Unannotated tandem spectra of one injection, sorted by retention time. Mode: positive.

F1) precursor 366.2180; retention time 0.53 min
mz = [86.0969, 95.0606, 110.0722, 111.0761, 116.0715, 138.0687, 178.1358, 179.1384, 203.1043, 206.1314, 223.1582, 224.1618, 229.1579, 251.1537, 252.1571, 269.1615, 366.2187];
intensity = [2, 2, 52, 2, 4, 4, 27, 2, 6, 3, 60, 6, 8, 100, 10, 2, 24];

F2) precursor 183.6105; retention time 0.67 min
mz = [83.0596, 89.9376, 90.9464, 93.0458, 95.0567, 105.0689, 110.0695, 113.0672, 113.9648, 116.0752, 122.0698, 136.0863, 141.9573, 148.0415, 150.9538, 155.1145, 167.1204, 178.1333];
intensity = [18, 5, 8, 6, 14, 11, 100, 5, 7, 9, 16, 10, 17, 5, 5, 10, 7, 43];

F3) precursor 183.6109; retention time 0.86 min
mz = [83.0596, 86.0944, 93.0386, 93.0555, 95.0602, 97.9681, 110.0704, 112.0835, 113.9649, 116.0713, 122.0757, 138.0698, 141.9599, 150.9309, 159.9616, 178.1335, 181.1080, 182.0820];
intensity = [8, 8, 9, 5, 5, 6, 100, 10, 6, 8, 4, 8, 9, 4, 10, 24, 7, 6];

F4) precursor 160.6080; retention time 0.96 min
mz = [81.0701, 100.9406, 110.0704, 115.0302, 117.0637, 128.1071, 128.9386, 131.0679, 132.0461, 141.9625, 142.9397, 144.0789, 148.0367, 154.9627];
intensity = [9, 16, 12, 20, 16, 8, 10, 14, 5, 14, 9, 100, 18, 14];

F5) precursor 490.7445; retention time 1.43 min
mz = [84.0810, 110.0714, 116.0701, 120.0786, 129.1008, 176.1177, 217.1322, 226.1196, 229.1555, 244.1276, 245.1287, 289.1572, 341.1797, 360.6873, 361.1887, 361.6890, 488.2525];
intensity = [3, 8, 11, 2, 7, 3, 3, 3, 2, 5, 6, 3, 4, 100, 37, 7, 4];

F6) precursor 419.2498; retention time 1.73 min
mz = [86.0955, 110.0702, 120.0561, 129.1016, 169.0994, 173.1286, 187.1064, 188.0707, 201.1224, 215.1406, 216.0985, 233.1502, 254.1882, 255.1728, 282.1851, 300.1902, 402.1867, 417.2303];
intensity = [100, 14, 9, 12, 14, 26, 23, 13, 21, 11, 11, 44, 10, 10, 41, 11, 17, 11];

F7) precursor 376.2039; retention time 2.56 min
mz = [86.0913, 116.0642, 120.0743, 121.0781, 183.1407, 217.1225, 229.1432, 230.1462, 233.1532, 245.1162, 246.1201, 376.2038];
intensity = [5, 4, 39, 3, 2, 18, 100, 10, 4, 18, 3, 30];

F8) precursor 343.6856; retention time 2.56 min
mz = [86.0920, 112.0805, 120.0750, 127.0793, 132.0959, 142.0898, 155.0730, 156.0856, 169.0991, 183.1051, 183.1392, 185.1550, 186.1248, 213.1489, 214.1181, 217.1201, 229.1430, 230.1457];
intensity = [42, 14, 11, 15, 20, 23, 17, 15, 30, 15, 8, 36, 17, 17, 41, 7, 100, 12];

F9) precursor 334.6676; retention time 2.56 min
mz = [86.0915, 116.0646, 120.0743, 132.0935, 141.0947, 143.1108, 156.0946, 166.0758, 167.0752, 177.0925, 184.0969, 195.0667, 201.1136, 212.0925, 229.1060, 229.1442, 309.1310, 326.1547];
intensity = [45, 10, 32, 7, 11, 10, 15, 8, 13, 8, 15, 9, 100, 55, 7, 51, 13, 8];

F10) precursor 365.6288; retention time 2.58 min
mz = [84.0318, 84.0677, 104.0373, 120.0628, 129.0814, 130.0654, 147.0906, 151.0649, 167.0564, 168.0617, 193.0788, 215.0531, 217.1013, 226.1221, 229.1212, 244.1290, 245.1100, 245.1294];
intensity = [10, 10, 6, 20, 10, 7, 24, 12, 100, 9, 6, 17, 31, 8, 19, 98, 16, 13];

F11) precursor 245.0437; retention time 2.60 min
mz = [98.0254, 103.0174, 120.0391, 121.0417, 125.0278, 126.0334, 153.0121, 154.0202, 155.0224, 172.0526, 217.0591, 245.0436];
intensity = [13, 1, 59, 4, 1, 1, 4, 27, 2, 4, 8, 100];

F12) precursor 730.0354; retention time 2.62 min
mz = [86.0579, 120.0269, 129.0444, 147.0477, 155.0123, 167.0070, 183.0684, 213.0289, 217.0379, 229.0526, 244.0569, 245.0187, 376.0558, 377.0581, 427.0681, 618.9944, 728.0778, 730.0351];
intensity = [5, 12, 6, 9, 6, 8, 6, 5, 14, 23, 21, 6, 28, 6, 7, 8, 17, 100];

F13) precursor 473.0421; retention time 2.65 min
mz = [86.0531, 120.0209, 217.0262, 218.0284, 229.0415, 230.0437, 245.0080, 263.0090, 376.0368, 473.0411];
intensity = [3, 9, 17, 2, 100, 10, 12, 4, 7, 8];

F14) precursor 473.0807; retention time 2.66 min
mz = [86.0599, 116.0222, 120.0308, 213.0722, 217.0440, 218.0471, 229.0602, 230.0629, 245.0273, 246.0293, 263.0314, 376.0681, 473.0799];
intensity = [3, 3, 9, 2, 16, 2, 100, 12, 11, 2, 4, 8, 9];

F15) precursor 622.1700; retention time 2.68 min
mz = [116.0412, 120.0513, 127.0544, 136.0414, 155.0428, 217.0801, 229.0981, 235.0855, 245.0677, 246.0708, 263.0746, 286.1055, 360.1024, 361.1051, 383.1331, 507.1346, 523.1239, 622.1696];
intensity = [12, 12, 9, 26, 12, 43, 27, 11, 52, 8, 19, 8, 100, 20, 28, 10, 7, 7];

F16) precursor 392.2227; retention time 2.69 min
mz = [86.0891, 116.0611, 120.0704, 130.0507, 132.0913, 141.0907, 180.0845, 199.1646, 201.1062, 212.0870, 227.1570, 229.1006, 229.1358, 233.1453, 234.1510, 245.1427, 261.1366, 279.1478];
intensity = [75, 9, 98, 6, 7, 6, 9, 36, 23, 15, 8, 8, 7, 100, 13, 7, 38, 39];

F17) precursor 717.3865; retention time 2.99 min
mz = [120.0797, 169.0779, 170.0612, 213.1209, 215.0786, 217.1314, 229.1556, 230.1124, 244.1301, 245.1130, 267.1130, 279.1366, 279.1688, 473.2761, 508.2742, 583.3235, 642.3293, 715.3406];
intensity = [19, 31, 80, 24, 23, 30, 100, 48, 19, 59, 46, 50, 20, 36, 22, 27, 54, 20];

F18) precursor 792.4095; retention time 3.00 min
mz = [86.0971, 194.1165, 195.1186, 213.0877, 230.1127, 231.1156, 295.1650, 323.1588, 324.1612, 329.1802, 351.1559, 396.2108, 464.2376, 465.2419, 563.3045, 564.3062, 789.3455, 790.3461];
intensity = [6, 41, 6, 6, 100, 12, 7, 28, 8, 10, 4, 4, 22, 4, 18, 4, 8, 4];

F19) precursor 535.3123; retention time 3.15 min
mz = [126.0543, 140.0701, 180.1019, 181.1049, 182.1191, 194.1172, 195.1210, 196.1693, 215.1404, 237.1955, 265.1907, 266.1926, 293.1848, 294.1895, 321.1781, 322.1835, 418.2345, 535.3095];
intensity = [4, 3, 36, 5, 14, 13, 6, 10, 6, 10, 46, 5, 100, 18, 18, 3, 8, 12];

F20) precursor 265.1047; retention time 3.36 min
mz = [107.0860, 116.0678, 120.0823, 121.0830, 131.0509, 138.1281, 166.0871, 167.0369, 169.1620, 189.0215, 189.1461, 194.0899, 207.0535, 212.0756, 248.1950, 263.1685, 263.2290, 265.1039];
intensity = [8, 5, 9, 7, 6, 7, 5, 5, 5, 6, 6, 7, 5, 7, 4, 9, 7, 100];

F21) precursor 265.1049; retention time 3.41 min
mz = [84.0787, 107.0714, 116.0734, 120.0825, 131.0500, 166.0870, 168.0839, 177.0213, 182.0097, 190.9977, 210.1134, 211.1250, 214.0915, 220.1416, 227.1743, 241.1294, 242.1227, 265.1047];
intensity = [5, 5, 4, 6, 5, 5, 4, 4, 4, 5, 13, 4, 3, 5, 3, 7, 5, 100];

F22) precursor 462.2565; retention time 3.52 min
mz = [156.9836, 161.1225, 167.0908, 176.1344, 206.1155, 211.1467, 211.2555, 219.1005, 229.1614, 237.1098, 306.1598, 334.6505, 343.1052, 349.1672, 368.1491, 398.1219, 428.6670, 462.2567];
intensity = [5, 6, 7, 7, 8, 11, 6, 6, 7, 6, 6, 6, 6, 8, 6, 6, 7, 100];

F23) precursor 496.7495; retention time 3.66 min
mz = [124.9868, 143.0023, 185.0057, 203.1811, 249.0235, 256.0497, 265.0558, 451.0763, 476.2320, 476.7343, 477.2439, 485.2386, 485.7408, 486.2435, 486.7348, 487.2305, 495.2470, 496.7492];
intensity = [7, 7, 10, 9, 20, 8, 14, 14, 25, 8, 7, 100, 67, 15, 10, 12, 8, 11];

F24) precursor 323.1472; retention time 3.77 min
mz = [84.9701, 86.0952, 95.0852, 105.0703, 159.0361, 170.9990, 182.0838, 193.0166, 195.0875, 202.9965, 207.1057, 231.0096, 251.1251, 253.0983, 256.8178, 261.1273, 297.9178, 323.1463];
intensity = [7, 6, 7, 7, 7, 10, 10, 9, 7, 7, 7, 9, 11, 10, 7, 9, 8, 100];

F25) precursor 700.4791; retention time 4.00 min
mz = [107.0876, 119.0848, 120.0921, 135.0779, 226.2527, 240.2696, 256.2633, 268.2669, 269.2659, 281.1363, 286.2751, 287.2802, 413.2388, 415.2131];
intensity = [2, 33, 2, 6, 2, 5, 11, 11, 5, 2, 100, 18, 2, 13];

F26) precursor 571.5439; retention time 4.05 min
mz = [97.1016, 240.2696, 256.2634, 268.2657, 269.2680, 286.2763, 287.2801];
intensity = [2, 4, 11, 10, 3, 100, 21];

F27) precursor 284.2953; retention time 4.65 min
mz = [83.0865, 91.0515, 130.1061, 133.0760, 181.1603, 183.1761, 186.0535, 187.1706, 188.0618, 193.0088, 199.1051, 237.9547, 240.2510, 256.2701, 265.2151, 267.2898, 268.2626, 284.2979];
intensity = [8, 5, 4, 4, 5, 5, 4, 4, 4, 6, 4, 5, 5, 5, 4, 4, 5, 100];

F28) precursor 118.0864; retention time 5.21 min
mz = [116.9678, 117.0599, 117.5160, 118.0879];
intensity = [18, 8, 13, 100];

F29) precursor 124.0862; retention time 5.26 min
mz = [84.9600, 91.0244, 101.9582, 106.0733, 124.0849];
intensity = [8, 13, 8, 6, 100];

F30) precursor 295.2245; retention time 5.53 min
mz = [95.0491, 120.0471, 120.0771, 138.0804, 139.0046, 141.1629, 154.1501, 179.0718, 195.0081, 203.0225, 209.0789, 218.0831, 255.2350, 256.1695, 273.1098, 273.1418, 279.2346, 295.2267];
intensity = [14, 16, 7, 10, 9, 10, 14, 7, 11, 10, 12, 13, 10, 10, 13, 8, 9, 100];

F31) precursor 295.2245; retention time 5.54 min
mz = [83.0514, 85.1033, 135.0928, 170.0006, 178.0163, 185.0771, 189.0992, 197.1262, 203.0594, 213.0764, 234.1144, 235.1211, 237.0804, 252.0732, 253.0927, 295.2222];
intensity = [12, 13, 14, 9, 11, 9, 7, 9, 10, 8, 6, 8, 8, 6, 8, 100];

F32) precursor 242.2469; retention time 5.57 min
mz = [88.0742, 120.0751, 140.0700, 159.8839, 186.0081, 197.9104, 211.0829, 237.0787, 242.2474];
intensity = [9, 12, 11, 7, 7, 12, 8, 8, 100];

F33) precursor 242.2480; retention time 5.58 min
mz = [91.0509, 97.1035, 98.0566, 103.0906, 115.1273, 120.0787, 125.0722, 130.0870, 153.0585, 159.0093, 177.1022, 185.1657, 197.0730, 198.1247, 198.9920, 200.0598, 231.0906, 242.2490];
intensity = [7, 7, 8, 7, 8, 15, 8, 6, 6, 8, 7, 7, 14, 18, 13, 7, 7, 100];

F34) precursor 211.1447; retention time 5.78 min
mz = [85.0126, 86.0958, 98.0305, 98.0622, 99.0650, 114.0900, 127.0878, 135.1100, 138.1297, 140.1379, 147.0927, 154.0589, 162.1097, 166.1514, 171.1082, 183.0020, 197.0938, 211.1467];
intensity = [4, 28, 5, 12, 8, 12, 10, 5, 11, 3, 3, 5, 5, 4, 4, 4, 2, 100];

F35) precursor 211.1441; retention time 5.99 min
mz = [86.1003, 99.0630, 114.0946, 136.1227, 138.1279, 142.1315, 154.0659, 154.0766, 164.0349, 164.1067, 169.0247, 183.1494, 192.0726, 196.0966, 199.0833, 211.1460];
intensity = [10, 12, 9, 4, 3, 3, 3, 3, 6, 4, 4, 10, 3, 3, 5, 100];

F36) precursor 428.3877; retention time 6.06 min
mz = [159.0918, 165.1211, 174.1281, 188.0743, 292.2508, 292.7555, 293.2121, 295.2642, 296.2504, 301.2587, 301.7583, 302.2640, 310.2653, 310.7679, 311.2255, 312.2259, 329.2358, 428.3881];
intensity = [12, 24, 28, 7, 56, 33, 6, 8, 6, 100, 53, 10, 26, 20, 15, 7, 7, 28];

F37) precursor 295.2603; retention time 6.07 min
mz = [83.0781, 95.0853, 99.1200, 111.1138, 139.1420, 181.1894, 183.1351, 197.0232, 197.1167, 218.1636, 226.1826, 242.9021, 254.1674, 255.2684, 262.1834, 279.2248, 279.2714, 295.2586];
intensity = [4, 4, 9, 14, 5, 6, 6, 6, 4, 4, 5, 6, 4, 30, 6, 5, 5, 100];

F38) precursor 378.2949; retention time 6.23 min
mz = [114.9883, 130.0387, 174.9442, 179.0166, 184.9829, 191.0396, 229.1532, 230.0115, 232.0476, 286.0319, 317.1591, 321.1653, 324.0634, 331.1243, 335.1607, 358.1819, 370.9951, 378.2930];
intensity = [13, 9, 8, 10, 9, 9, 8, 9, 10, 10, 21, 9, 12, 9, 11, 22, 8, 100];

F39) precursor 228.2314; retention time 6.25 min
mz = [83.0897, 90.9769, 151.0882, 171.1067, 181.0969, 182.0745, 210.2167, 212.1665, 228.2343];
intensity = [9, 6, 5, 5, 23, 3, 6, 5, 100];

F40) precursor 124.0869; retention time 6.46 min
mz = [106.0725, 107.0601, 115.9638, 124.0845];
intensity = [8, 6, 12, 100];

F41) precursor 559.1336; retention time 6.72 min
mz = [199.1512, 208.0324, 223.0657, 224.0695, 226.0536, 283.0565, 288.0055, 301.2085, 306.9579, 325.0209, 356.0638, 358.0823, 383.1242, 421.1584, 497.3026, 501.4085, 511.2187, 559.1300];
intensity = [6, 7, 11, 4, 4, 5, 5, 9, 5, 10, 4, 5, 5, 5, 5, 5, 5, 100];

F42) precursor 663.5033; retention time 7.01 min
mz = [81.0686, 84.0428, 95.0864, 109.0986, 124.1280, 252.2673, 270.2706, 294.2826, 295.2749, 296.2567, 312.2905, 356.8067, 423.3404, 504.4758, 506.4786, 522.4884, 523.4948, 524.4851];
intensity = [5, 4, 6, 3, 3, 8, 3, 11, 4, 3, 13, 3, 3, 5, 3, 100, 28, 7];

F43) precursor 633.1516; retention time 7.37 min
mz = [119.9570, 191.0042, 197.0391, 209.0188, 223.0640, 224.0638, 225.0387, 227.0420, 280.2635, 299.0441, 310.3024, 349.1567, 357.0703, 358.0682, 361.0393, 373.0920, 444.9450, 633.1492];
intensity = [5, 4, 4, 4, 4, 3, 6, 3, 3, 3, 4, 3, 3, 3, 3, 5, 3, 100];

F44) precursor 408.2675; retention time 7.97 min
mz = [134.9629, 153.0162, 183.0312, 202.0369, 218.9725, 270.2871, 315.7358, 316.7409, 352.6887, 359.2436, 378.7493, 379.2530, 380.2489, 387.7556, 388.2566, 388.7532, 396.7668, 397.2593];
intensity = [15, 14, 14, 27, 14, 15, 14, 26, 15, 16, 51, 36, 16, 100, 17, 17, 37, 33];

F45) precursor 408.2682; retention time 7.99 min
mz = [81.0321, 97.0285, 99.0814, 127.0412, 130.9672, 136.9558, 164.0015, 175.9775, 223.1076, 230.0451, 298.7133, 366.2038, 378.7446, 387.7570, 388.2516, 388.7612, 389.1203, 391.1537];
intensity = [18, 17, 14, 17, 15, 14, 19, 15, 18, 16, 15, 23, 27, 100, 24, 39, 15, 16];

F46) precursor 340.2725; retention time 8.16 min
mz = [79.0554, 85.1039, 95.0861, 98.0967, 110.0965, 113.0950, 116.0756, 121.1017, 135.1105, 139.1128, 181.0682, 183.0829, 251.1196, 270.2800, 331.1377, 338.1006, 338.2179, 338.3398];
intensity = [64, 48, 41, 47, 48, 36, 59, 36, 47, 65, 44, 36, 36, 100, 39, 48, 42, 80];

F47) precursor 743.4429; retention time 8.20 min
mz = [164.9025, 223.9388, 232.9785, 239.9323, 247.9635, 349.1383, 390.1728, 408.1797, 469.1916, 488.1534, 489.1491, 490.1526, 499.2057, 506.1574, 531.1921, 532.1947, 700.4033, 725.4315];
intensity = [12, 18, 16, 25, 17, 16, 13, 12, 15, 100, 39, 15, 30, 26, 51, 24, 14, 22];

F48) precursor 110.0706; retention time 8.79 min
mz = [78.9973, 83.9983, 88.0045, 93.0435, 97.0089, 98.0099, 100.0112, 105.9949, 106.0138, 110.0680];
intensity = [25, 13, 95, 5, 64, 35, 16, 13, 14, 100];

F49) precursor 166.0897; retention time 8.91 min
mz = [83.0579, 107.0614, 119.9661, 120.0790, 121.0830, 123.0896, 124.0852, 126.0872, 131.0516, 139.1184, 148.0854, 149.0697, 150.1091];
intensity = [17, 10, 5, 100, 15, 11, 13, 7, 10, 15, 31, 17, 7];

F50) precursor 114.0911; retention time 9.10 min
mz = [79.0585, 114.0907];
intensity = [11, 100];

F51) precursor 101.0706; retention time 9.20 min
mz = [94.0015, 101.0702];
intensity = [12, 100];

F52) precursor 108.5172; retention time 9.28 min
mz = [82.0657, 99.5080];
intensity = [69, 100];

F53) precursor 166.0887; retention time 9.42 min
mz = [78.0337, 83.0587, 93.0682, 95.0649, 107.0367, 109.0802, 110.9079, 120.0810, 121.0824, 124.0879, 125.0821, 126.0624, 131.0501, 139.1169, 150.0678, 166.0918];
intensity = [2, 4, 4, 4, 2, 3, 3, 100, 8, 15, 3, 3, 5, 2, 6, 26];

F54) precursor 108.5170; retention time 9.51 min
mz = [98.0029, 106.0140];
intensity = [31, 100];

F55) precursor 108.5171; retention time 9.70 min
mz = [80.0574, 97.0227, 99.5121];
intensity = [43, 26, 100];

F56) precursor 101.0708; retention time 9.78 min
mz = [89.0029, 101.0712];
intensity = [12, 100];

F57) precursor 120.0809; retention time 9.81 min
mz = [78.9323, 93.0692, 103.0481, 104.0530, 105.0706, 120.0820];
intensity = [9, 6, 7, 7, 9, 100];

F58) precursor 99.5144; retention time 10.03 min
mz = [74.9393, 78.0016, 79.0008, 79.9979, 82.9961, 84.0009, 84.9993, 87.0064, 88.0065, 89.0038, 90.0040, 90.9499, 91.0019, 91.9899, 92.9483, 97.0118, 98.0089];
intensity = [5, 3, 28, 11, 3, 12, 6, 13, 76, 16, 4, 3, 7, 3, 6, 100, 28];

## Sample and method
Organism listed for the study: Homo sapiens
MS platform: maXis
Preparation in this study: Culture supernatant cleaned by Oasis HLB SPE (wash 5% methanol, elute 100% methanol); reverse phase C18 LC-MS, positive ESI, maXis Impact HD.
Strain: Bacteroides fragilis 3 1 12
Medium: tryptic soy broth
Extract: SPE, 100% methanol elution
Method: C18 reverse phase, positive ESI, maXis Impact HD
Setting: anaerobic
Material: culture supernatant
Data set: HMP cultures full set
Keywords: bacteria, cultures, gut
Accession: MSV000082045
